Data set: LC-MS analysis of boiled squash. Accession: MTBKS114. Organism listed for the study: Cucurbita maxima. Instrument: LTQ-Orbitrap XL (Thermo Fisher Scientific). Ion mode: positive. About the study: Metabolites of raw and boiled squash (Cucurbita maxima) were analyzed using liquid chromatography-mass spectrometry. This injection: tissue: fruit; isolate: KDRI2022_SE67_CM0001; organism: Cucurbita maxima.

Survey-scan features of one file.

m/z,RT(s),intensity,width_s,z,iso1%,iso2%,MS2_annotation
171.149,465,9.1e5,44,-,-,-,
150.058,482,2.7e6,13,-,-,-,
150.058,488,3.1e6,21,1,5,-,
118.086,488,2.3e6,16,1,5,-,
118.086,491,1.3e6,11,-,-,-,
130.086,496,1.0e6,23,-,-,-,
130.086,514,1.3e6,22,1,6,-,
195.088,518,1.4e6,30,-,-,-,
130.086,518,1.3e6,12,1,6,-,
171.149,523,8.2e5,18,-,-,-,
175.024,535,1.2e6,17,1,7,1,
193.034,535,1.2e6,25,1,7,2,
210.061,536,3.3e6,33,1,6,1,
409.019,536,1.2e6,33,1,14,-,
230.990,536,6.7e5,33,-,-,-,
162.076,540,1.4e6,7,-,-,-,
308.091,543,2.6e6,43,1,11,4,
150.058,544,1.3e6,10,-,-,-,
162.076,549,3.2e6,10,-,-,-,
162.076,556,3.7e6,7,1,6,1,
171.149,556,8.3e5,10,-,-,-,
207.134,558,8.8e5,42,1,8,-,
162.076,561,3.5e6,20,1,7,-,
195.088,574,1.5e6,275,-,-,-,
171.149,574,8.7e5,15,-,-,-,
171.149,579,8.4e5,40,-,-,-,
348.070,592,2.6e6,7,1,12,-,
331.088,593,1.1e6,8,1,10,-,
576.207,593,8.4e5,5,-,-,-,
418.174,593,7.7e5,5,-,-,-,
291.130,593,7.3e5,8,1,9,-,
308.091,595,8.2e7,6,1,11,4,
150.058,595,2.8e7,6,1,5,4,
615.175,595,5.2e6,5,1,21,-,
344.134,595,3.9e6,5,1,15,-,
305.109,595,3.6e6,6,1,9,-,
124.039,595,2.0e6,5,1,5,-,
306.093,595,1.6e6,6,1,9,24,
638.172,595,1.2e6,5,-,-,-,
104.053,595,8.2e5,5,-,-,-,
606.217,595,7.7e5,6,-,-,-,
613.177,595,6.8e5,6,-,-,-,
150.058,596,6.6e6,5,-,-,-,
536.161,596,8.5e5,6,1,22,-,
175.024,598,2.2e6,5,1,11,1,
210.061,599,8.2e6,10,1,7,1,
193.034,599,3.2e6,10,1,7,1,
409.019,601,1.8e6,12,1,13,2,
215.016,601,9.4e5,12,1,6,1,
230.990,601,8.9e5,12,1,6,6,
238.092,601,6.9e5,10,1,8,-,
162.076,605,3.5e6,13,-,-,-,
314.144,605,7.0e5,16,1,10,-,
470.144,613,9.1e5,24,1,16,4,
116.071,614,8.1e5,8,1,4,-,
162.076,616,1.3e7,14,1,0,1,
163.079,616,7.8e5,14,1,3,-,
130.050,617,6.3e6,8,-,-,-,
207.134,617,2.0e6,18,1,8,1,
116.071,619,7.6e5,10,1,4,-,
130.050,624,7.1e6,5,1,0,-,
259.092,625,6.1e5,21,1,10,-,
130.050,629,7.5e6,21,-,-,-,
123.055,637,1.7e6,5,-,-,-,
171.149,637,8.2e5,11,-,-,-,
123.055,643,4.2e6,8,1,6,-,
332.134,646,1.5e6,13,1,15,1,
123.055,648,2.4e6,5,-,-,-,
130.050,653,1.7e7,6,1,6,1,
259.092,653,2.9e6,11,1,11,-,
130.050,655,1.6e7,13,1,6,1,
171.149,664,8.6e5,33,-,-,-,
307.083,674,1.5e6,17,2,20,-,
171.149,683,8.3e5,12,-,-,-,
158.003,702,6.3e5,40,-,-,-,
132.102,708,1.9e6,7,-,-,-,
132.102,711,5.2e6,8,1,14,-,
330.060,711,2.6e6,10,1,11,1,
204.134,713,1.3e6,10,1,8,-,
132.102,714,1.4e7,8,1,6,-,
182.081,716,7.3e5,6,-,-,-,
132.102,719,1.9e7,14,1,5,-,
182.081,721,4.2e6,6,-,-,-,
171.149,721,8.3e5,36,-,-,-,
132.102,722,1.6e7,8,-,-,-,
182.081,727,7.5e6,6,1,0,-,C9H12NO3+
304.139,733,2.4e6,11,1,13,1,
132.102,736,9.5e7,10,1,0,-,
133.105,736,6.5e6,7,1,2,-,
133.105,737,5.8e6,7,1,2,-,
132.100,739,9.5e5,9,1,8,13,
171.149,740,7.7e5,12,-,-,-,
346.055,743,1.9e6,7,1,10,-,
132.102,745,1.5e7,13,-,-,-,
241.155,748,7.9e5,31,1,13,-,
182.081,754,4.1e7,9,1,0,1,
183.084,754,4.1e6,9,1,4,1,
165.055,754,2.6e6,9,1,5,-,
440.166,754,1.7e6,9,1,21,2,
136.076,754,8.9e5,7,1,6,-,
132.102,755,1.8e7,12,-,-,-,
158.003,755,6.0e5,74,-,-,-,
176.092,763,2.3e6,6,1,7,-,
132.102,764,1.1e8,12,1,0,-,
133.105,764,6.8e6,10,1,2,-,
132.102,765,1.1e8,7,1,0,-,
133.105,765,7.4e6,6,1,2,-,
390.187,765,3.7e6,9,1,17,2,
307.186,765,1.2e6,7,1,13,-,
133.105,768,7.1e6,13,1,2,-,
259.092,768,5.3e6,26,1,11,1,
384.223,771,1.3e6,9,1,15,2,
268.104,774,4.1e7,7,1,11,1,
269.101,774,6.9e5,7,-,-,-,
416.141,777,6.2e7,6,1,15,3,
831.275,777,3.1e6,6,1,32,8,
145.050,777,1.1e6,22,1,6,-,
253.128,780,1.0e7,8,1,11,1,
270.155,780,7.2e6,8,1,11,1,
298.186,780,3.4e6,8,1,12,-,
505.249,780,2.8e6,6,1,23,3,
275.110,780,1.5e6,8,1,10,-,
163.060,781,9.8e5,6,1,6,-,
358.171,784,7.5e5,10,1,13,-,
284.099,786,6.6e6,8,1,11,1,
152.057,786,8.8e5,5,1,5,-,
252.109,789,8.8e5,6,1,11,-,
132.102,791,3.5e6,24,-,-,-,
258.145,791,6.2e5,8,1,11,-,
253.128,794,1.3e7,8,1,11,1,
270.155,794,6.7e6,20,-,-,-,
505.249,794,4.4e6,8,1,23,3,
298.186,794,4.2e6,10,1,13,1,
400.146,794,2.7e6,8,1,16,-,
275.110,794,2.0e6,18,1,11,-,
163.060,794,1.0e6,7,1,5,-,
237.087,801,6.8e5,8,1,10,-,
505.249,802,4.1e6,8,1,22,3,
271.158,802,7.1e5,10,-,-,-,
529.207,802,6.4e5,8,1,24,5,
132.102,804,1.5e6,17,-,-,-,
348.129,811,6.2e5,10,1,14,-,
372.186,816,8.4e5,7,1,15,-,
385.170,816,7.6e5,9,1,16,-,
132.102,818,1.2e6,16,-,-,-,
195.088,821,1.6e6,259,-,-,-,
171.149,825,8.0e5,95,-,-,-,
304.139,832,1.3e6,10,1,14,1,
107.049,833,1.9e6,10,1,6,-,
158.003,842,6.9e5,29,-,-,-,
399.186,847,1.4e6,8,1,16,-,
395.133,849,3.5e6,8,1,20,1,
253.118,849,3.1e6,8,1,13,-,
413.144,849,6.5e5,8,1,19,-,
430.171,850,3.4e6,10,1,22,1,
372.186,860,2.6e6,7,1,14,1,
400.217,860,8.5e5,7,1,16,-,
132.102,862,8.0e5,10,-,-,-,
564.229,862,6.7e5,6,1,23,-,
210.076,865,1.3e7,8,1,11,1,
132.102,877,8.0e5,14,-,-,-,
166.086,880,1.8e6,5,-,-,-,
120.081,888,5.9e6,9,1,10,-,
622.213,888,9.3e5,6,1,27,4,
166.086,891,1.1e8,9,1,10,-,C9H12NO2+
120.081,891,8.0e6,7,1,8,-,
547.250,891,3.2e6,7,1,25,4,
382.171,891,2.2e6,9,1,17,1,
404.152,891,8.8e5,9,1,14,-,
132.102,905,7.2e5,12,-,-,-,
158.003,910,9.8e5,40,-,-,-,
132.102,917,6.5e5,16,-,-,-,
220.118,923,8.3e6,8,1,10,1,
464.176,923,7.3e5,8,1,22,-,
132.102,933,6.9e5,14,-,-,-,
428.141,935,2.1e6,8,1,17,-,
158.003,945,9.9e5,8,-,-,-,
267.134,947,1.2e6,7,1,13,-,
132.102,952,6.3e5,16,-,-,-,
158.003,964,9.9e5,10,1,4,-,
171.149,964,8.2e5,51,-,-,-,
158.003,971,9.2e5,11,-,-,-,
474.173,983,1.8e6,8,1,23,2,
370.171,983,1.3e6,7,1,14,-,
335.134,983,7.8e5,8,1,15,2,
171.149,985,8.0e5,90,-,-,-,
386.202,990,2.2e6,8,1,17,2,
298.097,1000,1.3e7,8,1,12,4,
414.176,1001,8.0e5,8,1,18,-,
413.141,1001,7.9e5,6,1,15,-,
379.139,1001,6.3e5,8,1,20,-,
448.194,1004,9.8e5,8,1,18,-,
133.065,1023,1.3e6,7,1,9,-,
158.003,1031,9.8e5,14,-,-,-,
261.144,1033,6.6e5,7,1,11,-,
205.097,1034,6.0e7,9,1,12,1,
188.070,1034,9.7e6,9,1,12,1,
409.187,1034,1.5e6,6,1,25,-,
414.133,1039,1.3e6,8,1,18,4,
158.003,1042,8.9e5,14,-,-,-,
265.143,1043,1.6e6,8,1,16,-,
462.233,1043,6.7e5,8,1,20,-,
420.186,1048,1.5e7,9,1,20,2,
107.049,1048,6.0e6,6,1,7,-,
448.217,1048,2.1e6,9,1,22,2,
425.142,1048,1.1e6,9,1,19,2,
822.339,1048,6.8e5,6,1,35,9,
403.196,1054,2.9e6,7,1,21,1,
158.003,1061,9.5e5,24,-,-,-,
195.088,1068,1.5e6,101,-,-,-,
342.176,1070,2.0e6,9,1,14,1,
163.096,1070,8.0e5,9,1,6,-,
237.123,1072,6.1e5,9,1,11,-,
375.144,1075,7.8e5,9,1,18,-,
393.154,1075,7.1e5,9,1,23,-,
398.202,1077,9.1e5,16,1,17,-,
158.003,1082,9.9e5,14,-,-,-,
312.165,1091,8.2e5,9,1,10,-,
351.216,1093,8.4e5,9,1,21,6,
171.149,1095,7.4e5,17,-,-,-,
158.003,1096,9.7e5,12,-,-,-,
295.102,1117,6.4e5,8,1,11,-,
420.186,1118,5.2e6,8,1,19,1,
448.217,1118,8.8e5,8,1,19,-,
261.087,1127,6.9e5,9,1,13,-,
133.065,1130,9.6e5,5,1,9,-,
171.149,1141,7.3e5,86,-,-,-,
434.202,1161,7.5e6,8,1,21,2,
400.217,1161,1.3e6,8,1,18,-,
462.233,1161,1.0e6,10,1,20,2,
439.157,1161,7.4e5,11,1,21,-,
107.049,1163,2.7e6,10,-,-,-,
505.181,1168,1.2e6,9,1,25,3,
199.087,1171,6.0e5,7,1,10,-,
367.211,1173,6.2e5,7,1,24,-,
158.003,1178,8.2e5,18,-,-,-,
778.331,1186,7.1e6,6,1,41,9,
387.201,1190,6.6e6,10,1,21,1,
207.138,1190,1.9e6,10,1,13,-,
432.259,1190,8.1e5,10,1,23,3,
225.148,1190,7.4e5,10,1,13,-,
369.191,1190,6.4e5,10,1,20,-,
158.003,1196,8.0e5,7,-,-,-,
195.088,1198,1.4e6,185,-,-,-,
645.275,1205,6.7e5,9,1,29,-,
575.233,1208,1.1e6,10,1,30,5,
822.339,1210,6.0e5,9,1,40,9,
805.313,1212,9.3e5,7,1,38,9,
412.218,1231,2.3e6,8,1,17,1,
741.224,1241,2.5e6,9,1,38,8,
171.149,1241,7.2e5,45,-,-,-,
771.234,1246,6.0e6,8,1,39,11,
575.233,1249,1.1e6,11,1,28,4,
158.003,1253,6.9e5,27,-,-,-,
383.206,1258,5.8e6,8,1,22,1,
387.201,1269,1.6e6,9,1,21,-,
225.112,1282,1.0e6,9,1,11,-,
473.202,1282,9.9e5,10,1,25,-,
422.202,1283,1.4e6,9,1,19,-,
158.003,1287,6.6e5,19,-,-,-,
470.221,1292,2.0e6,8,1,25,4,
385.185,1297,2.8e6,8,1,20,1,
223.133,1297,1.8e6,8,1,13,-,
188.128,1307,8.8e5,9,1,9,-,
171.149,1307,7.1e5,135,-,-,-,
469.181,1311,1.4e6,7,1,23,3,
692.349,1316,1.9e6,12,1,34,8,
675.322,1317,3.0e6,10,1,35,7,
657.312,1317,2.0e6,10,1,33,7,
443.170,1317,7.3e5,7,1,23,3,
513.269,1319,1.4e6,9,1,28,3,
351.217,1319,1.3e6,7,1,21,-,
530.296,1319,7.4e5,9,1,29,5,
544.275,1328,6.6e5,8,1,28,4,
406.243,1334,3.9e6,8,1,21,1,
209.154,1336,6.4e6,8,1,13,1,
432.186,1351,4.2e6,10,1,21,2,
437.142,1351,6.4e5,8,1,19,-,
460.218,1351,6.4e5,8,1,20,-,
397.149,1353,3.4e6,8,1,21,1,
307.102,1353,1.3e6,8,1,13,-,
667.297,1356,9.2e6,8,1,38,8,
689.279,1356,1.3e6,11,1,36,6,
712.355,1356,1.1e6,8,1,40,7,
195.088,1357,1.3e6,21,-,-,-,
404.228,1362,7.5e5,8,1,19,-,
195.088,1373,1.4e6,15,-,-,-,
371.206,1384,1.0e6,10,1,20,2,
269.138,1399,1.1e6,9,1,13,-,
377.180,1399,7.7e5,9,1,16,-,
448.218,1401,1.4e6,9,1,21,-,
251.128,1401,1.0e6,9,1,15,-,
233.117,1401,1.0e6,9,1,15,-,
158.003,1403,6.7e5,7,-,-,-,
193.086,1411,9.7e5,10,1,11,-,
241.203,1422,6.0e5,9,2,29,-,
195.088,1423,1.4e6,46,-,-,-,
158.003,1423,7.6e5,15,-,-,-,
209.154,1425,3.2e6,8,1,12,-,
492.244,1425,2.7e6,8,1,24,3,
257.175,1428,6.7e5,8,1,14,-,
665.282,1430,2.2e6,8,1,35,7,
158.003,1438,8.1e5,32,-,-,-,
667.297,1440,6.1e5,9,1,34,6,
446.202,1443,2.0e6,8,1,20,2,
411.165,1443,1.0e6,8,1,20,-,
351.216,1443,7.5e5,10,1,20,-,
195.088,1448,1.3e6,44,-,-,-,
392.228,1452,1.0e6,9,1,20,-,
667.297,1455,9.4e5,10,1,36,6,
171.149,1460,6.9e5,39,-,-,-,
457.207,1471,1.7e6,10,1,24,3,
440.249,1476,2.0e6,9,1,19,2,
171.149,1486,6.4e5,78,-,-,-,
679.297,1491,5.0e6,9,1,39,8,
701.279,1491,6.3e5,9,1,39,7,
195.088,1495,1.3e6,38,-,-,-,
158.003,1495,8.8e5,79,-,-,-,
478.228,1535,1.2e6,10,1,22,2,
598.286,1543,1.3e6,9,1,33,6,
581.259,1543,7.7e5,9,1,31,6,
677.282,1547,1.3e6,9,1,35,7,
158.003,1547,8.3e5,7,-,-,-,
158.003,1550,7.9e5,9,-,-,-,
144.982,1557,6.0e5,37,-,-,-,
158.003,1574,8.8e5,15,-,-,-,
674.302,1577,1.2e6,9,1,32,6,
195.088,1586,1.3e6,160,-,-,-,
144.982,1596,6.5e5,30,-,-,-,
158.003,1597,8.0e5,13,-,-,-,
252.217,1612,4.5e6,11,1,13,1,
207.159,1612,1.7e6,11,1,11,1,
224.186,1612,7.1e5,11,1,10,-,
158.003,1651,6.8e5,8,-,-,-,
195.088,1687,1.0e6,96,-,-,-,
158.003,1701,6.8e5,13,-,-,-,
158.003,1711,6.6e5,12,-,-,-,
195.088,1797,8.8e5,11,-,-,-,
195.088,1825,9.9e5,44,-,-,-,
195.088,1851,9.4e5,34,-,-,-,
144.982,1898,6.0e5,16,-,-,-,
195.088,1914,9.1e5,63,-,-,-,
195.088,1951,8.5e5,47,-,-,-,
144.982,1951,6.0e5,31,-,-,-,
540.612,2002,1.5e6,422,-,-,-,
316.284,2011,5.4e6,8,1,20,1,
144.982,2022,6.2e5,19,-,-,-,
230.248,2038,1.4e6,10,1,15,1,
540.946,2038,1.4e6,421,-,-,-,
541.280,2038,6.6e5,303,-,-,-,
269.080,2069,9.2e7,12,1,17,1,
291.063,2069,1.9e6,15,1,15,1,
877.354,2069,1.8e6,13,1,57,15,
559.136,2069,1.5e6,13,1,34,7,
537.154,2069,1.5e6,9,1,38,6,
318.300,2083,2.3e6,9,1,18,1,
298.274,2086,6.3e5,8,1,18,-,
144.982,2117,7.0e5,19,-,-,-,
144.982,2146,6.3e5,29,-,-,-,
195.088,2184,7.3e5,157,-,-,-,
144.982,2184,6.4e5,21,-,-,-,
144.982,2189,6.2e5,25,-,-,-,
409.162,2199,6.8e5,13,1,22,3,
387.180,2199,6.8e5,10,1,26,-,
249.206,2200,5.4e6,22,1,15,1,
294.264,2200,4.8e6,24,1,16,1,
266.232,2200,1.2e6,22,1,14,1,
271.188,2202,4.0e6,22,1,14,1,
144.982,2232,6.0e5,11,-,-,-,
144.982,2261,6.8e5,35,-,-,-,
476.277,2275,1.4e6,10,1,23,3,
144.982,2283,6.6e5,19,-,-,-,
144.982,2297,7.5e5,25,-,-,-,
195.088,2345,6.0e5,28,-,-,-,
144.982,2346,7.0e5,9,-,-,-,
518.324,2357,1.6e6,11,1,27,4,
144.982,2378,7.4e5,39,-,-,-,
478.293,2379,7.9e5,11,1,26,3,
144.982,2389,7.3e5,6,-,-,-,
144.982,2403,7.3e5,17,-,-,-,
144.982,2412,6.7e5,8,-,-,-,
478.293,2422,3.0e6,11,1,24,3,
144.982,2430,7.1e5,19,-,-,-,
599.409,2450,1.1e6,11,1,41,8,
144.982,2452,7.5e5,16,-,-,-,
144.982,2467,7.6e5,22,-,-,-,
541.280,2477,9.4e5,828,-,-,-,
782.570,2484,1.1e6,504,1,48,11,
144.982,2484,8.2e5,6,-,-,-,
520.340,2488,9.1e5,14,1,28,4,
144.982,2491,7.2e5,13,-,-,-,
454.293,2494,6.2e5,13,1,21,2,
144.982,2506,7.7e5,9,-,-,-,
144.982,2514,8.3e5,11,-,-,-,
170.096,2531,7.4e5,17,1,12,-,
144.982,2538,8.1e5,30,-,-,-,
520.340,2539,2.5e6,14,1,28,3,
454.293,2547,4.2e6,13,1,23,2,
144.982,2558,8.4e5,9,-,-,-,
583.414,2564,4.7e6,11,1,43,9,
